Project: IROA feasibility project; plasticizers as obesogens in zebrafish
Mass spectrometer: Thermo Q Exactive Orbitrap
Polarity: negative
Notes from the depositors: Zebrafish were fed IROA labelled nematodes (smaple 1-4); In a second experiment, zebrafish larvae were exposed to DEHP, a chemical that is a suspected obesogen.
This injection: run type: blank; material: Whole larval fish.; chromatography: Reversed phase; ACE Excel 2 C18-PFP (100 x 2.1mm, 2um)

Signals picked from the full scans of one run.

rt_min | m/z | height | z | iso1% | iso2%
12.58 | 191.108 | 1.9e5 | 1 | 13 | -
12.61 | 239.129 | 3.0e5 | 1 | 16 | 2
12.69 | 311.185 | 2.7e5 | 1 | 20 | 3
12.77 | 293.175 | 3.4e6 | 1 | 20 | 2
12.77 | 361.163 | 3.0e5 | 1 | 21 | 3
12.79 | 315.254 | 2.0e5 | 1 | 20 | 3
12.80 | 313.079 | 4.1e5 | 1 | 26 | 14
12.90 | 214.051 | 3.0e5 | 1 | 13 | 1
12.97 | 315.254 | 9.6e5 | 1 | 21 | 3
13.14 | 293.175 | 3.5e5 | 1 | 19 | 3
13.25 | 277.180 | 5.8e5 | 1 | 21 | 2
13.31 | 194.082 | 3.4e5 | 1 | 12 | -
13.55 | 277.145 | 4.8e5 | 1 | 17 | 2
13.90 | 165.041 | 4.5e5 | - | - | -
13.98 | 221.154 | 4.1e5 | 1 | 15 | -
14.21 | 233.155 | 3.8e5 | 1 | 17 | 2
14.33 | 239.068 | 2.6e5 | 1 | 11 | 2
14.46 | 299.260 | 2.6e5 | 1 | 20 | 2
14.59 | 299.259 | 2.2e5 | 1 | 21 | 2
14.82 | 239.059 | 6.4e5 | - | - | -
14.82 | 165.041 | 1.7e5 | - | - | -
15.24 | 250.144 | 2.3e5 | 1 | 15 | -
15.68 | 239.059 | 6.2e5 | - | - | -
15.68 | 313.079 | 2.8e5 | 1 | 28 | 16
16.23 | 533.182 | 1.7e5 | 1 | 32 | 20
16.44 | 106.041 | 9.2e5 | 1 | 6 | -
16.59 | 804.578 | 1.7e5 | - | - | -
16.69 | 313.079 | 3.8e5 | 1 | 26 | 15
16.69 | 165.041 | 2.4e5 | - | - | -
16.87 | 129.976 | 1.9e5 | - | - | -
16.89 | 248.960 | 1.9e5 | - | - | -
16.90 | 146.966 | 1.7e5 | - | - | -
16.93 | 102.956 | 2.4e5 | - | - | -
16.95 | 135.971 | 1.8e5 | - | - | -
16.99 | 112.985 | 3.0e6 | - | - | -
17.01 | 106.041 | 3.7e7 | 1 | 6 | -
17.01 | 107.036 | 3.8e6 | 1 | 4 | -
17.01 | 109.041 | 1.9e6 | - | - | -
17.01 | 130.041 | 1.7e6 | - | - | -
17.01 | 91.030 | 1.3e6 | - | - | -
17.01 | 121.052 | 1.2e6 | - | - | -
17.01 | 120.057 | 1.2e6 | 1 | 6 | -
17.01 | 107.025 | 9.2e5 | - | - | -
17.01 | 132.056 | 8.5e5 | - | - | -
17.01 | 95.025 | 7.6e5 | - | - | -
17.01 | 124.051 | 6.6e5 | - | - | -
17.01 | 136.051 | 4.7e5 | 1 | 5 | -
17.01 | 82.029 | 4.5e5 | - | - | -
17.01 | 105.046 | 4.4e5 | - | - | -
17.01 | 119.025 | 4.3e5 | - | - | -
17.01 | 148.051 | 3.9e5 | - | - | -
17.01 | 121.040 | 3.9e5 | - | - | -
17.01 | 82.040 | 3.5e5 | - | - | -
17.01 | 97.040 | 3.2e5 | - | - | -
17.01 | 144.056 | 2.7e5 | - | - | -
17.01 | 163.063 | 2.7e5 | - | - | -
17.01 | 171.067 | 2.5e5 | - | - | -
17.01 | 133.041 | 2.3e5 | - | - | -
17.01 | 123.056 | 2.3e5 | - | - | -
17.01 | 98.024 | 1.9e5 | - | - | -
17.01 | 125.035 | 1.9e5 | - | - | -
17.02 | 145.052 | 1.7e6 | - | - | -
17.02 | 134.036 | 7.7e5 | 1 | 5 | 6
17.02 | 146.036 | 2.0e5 | - | - | -
17.02 | 94.041 | 1.8e5 | - | - | -
17.02 | 172.063 | 7.0e5 | 1 | 4 | -
17.02 | 135.031 | 3.2e5 | - | - | -
17.02 | 146.047 | 2.9e5 | 1 | 5 | -
17.02 | 174.042 | 2.8e5 | - | - | -
17.02 | 159.031 | 2.2e5 | - | - | -
17.02 | 160.063 | 1.6e5 | - | - | -
17.02 | 131.036 | 9.6e6 | 1 | 6 | -
17.02 | 83.024 | 9.2e6 | 1 | 3 | -
17.02 | 117.021 | 3.3e6 | - | - | -
17.02 | 122.036 | 2.1e6 | 1 | 5 | 1
17.02 | 110.036 | 1.7e6 | 1 | 6 | -
17.02 | 133.052 | 1.5e6 | 1 | 6 | -
17.02 | 130.028 | 1.5e6 | - | - | -
17.02 | 108.020 | 8.3e5 | - | - | -
17.02 | 147.031 | 7.9e5 | 1 | 4 | -
17.02 | 170.047 | 7.7e5 | - | - | -
17.02 | 104.025 | 7.3e5 | - | - | -
17.02 | 158.047 | 7.0e5 | - | - | -
17.02 | 141.021 | 6.8e5 | - | - | -
17.02 | 99.019 | 6.3e5 | 1 | 4 | -
17.02 | 121.028 | 6.3e5 | - | - | -
17.02 | 120.044 | 5.5e5 | 1 | 5 | -
17.02 | 156.032 | 5.4e5 | - | - | -
17.02 | 149.046 | 4.9e5 | 1 | 5 | -
17.02 | 119.036 | 4.8e5 | - | - | -
17.02 | 124.015 | 3.7e5 | 1 | 5 | -
17.02 | 118.005 | 3.5e5 | 1 | 7 | -
17.02 | 142.015 | 3.5e5 | 1 | 6 | 29
17.02 | 155.036 | 3.4e5 | - | - | -
17.02 | 161.046 | 3.4e5 | - | - | -
17.02 | 132.020 | 3.3e5 | 1 | 6 | 21
17.02 | 123.031 | 3.2e5 | 1 | 3 | -
17.02 | 184.063 | 3.1e5 | - | - | -
17.02 | 159.067 | 3.1e5 | 1 | 9 | -
17.02 | 134.059 | 3.0e5 | - | - | -
17.02 | 147.067 | 3.0e5 | - | - | -
17.02 | 133.015 | 2.4e5 | - | - | -
17.02 | 93.033 | 2.3e5 | 1 | 5 | -
17.02 | 144.032 | 2.3e5 | - | - | -
17.02 | 197.058 | 2.2e5 | - | - | -
17.02 | 159.055 | 2.0e5 | - | - | -
17.02 | 132.032 | 2.0e5 | - | - | -
17.02 | 150.031 | 1.9e5 | - | - | -
17.02 | 128.013 | 1.9e5 | 1 | 10 | -
17.03 | 90.009 | 4.7e6 | 1 | 4 | -
17.03 | 92.025 | 4.4e6 | 1 | 4 | -
17.03 | 82.017 | 5.8e5 | - | - | -
17.03 | 80.001 | 4.5e5 | - | - | -
17.03 | 169.039 | 1.6e5 | - | - | -
17.03 | 96.032 | 1.6e5 | - | - | -
17.04 | 143.036 | 1.0e6 | 1 | 4 | -
17.04 | 157.051 | 7.3e5 | - | - | -
17.04 | 182.047 | 1.9e5 | - | - | -
17.04 | 158.060 | 1.8e5 | - | - | -
17.04 | 104.013 | 1.8e5 | - | - | -
17.04 | 116.025 | 3.7e6 | 1 | 6 | 5
17.04 | 118.041 | 1.9e6 | 1 | 7 | 2
17.04 | 120.020 | 1.7e6 | 1 | 5 | -
17.04 | 105.033 | 1.4e6 | - | - | -
17.04 | 119.049 | 1.2e6 | 1 | 7 | -
17.04 | 144.044 | 1.0e6 | 1 | 6 | -
17.04 | 103.017 | 8.1e5 | 1 | 6 | -
17.04 | 93.009 | 5.7e5 | - | - | -
17.04 | 79.029 | 3.7e5 | - | - | -
17.04 | 132.044 | 3.1e5 | - | - | -
17.04 | 97.004 | 2.0e5 | - | - | -
17.04 | 111.020 | 2.4e5 | 1 | 4 | 58
17.04 | 79.017 | 1.9e5 | - | - | -
17.05 | 124.028 | 2.0e5 | 1 | 7 | -
17.05 | 89.014 | 1.1e6 | - | - | -
17.05 | 129.033 | 3.7e5 | - | - | -
17.05 | 114.010 | 3.2e5 | 1 | 13 | -
17.05 | 115.030 | 2.5e5 | - | - | -
17.05 | 140.025 | 2.3e5 | - | - | -
17.05 | 128.025 | 2.2e5 | 1 | 9 | -
17.05 | 142.041 | 2.0e5 | - | - | -
17.05 | 88.006 | 1.8e5 | - | - | -
17.06 | 78.022 | 1.6e5 | 1 | 8 | -
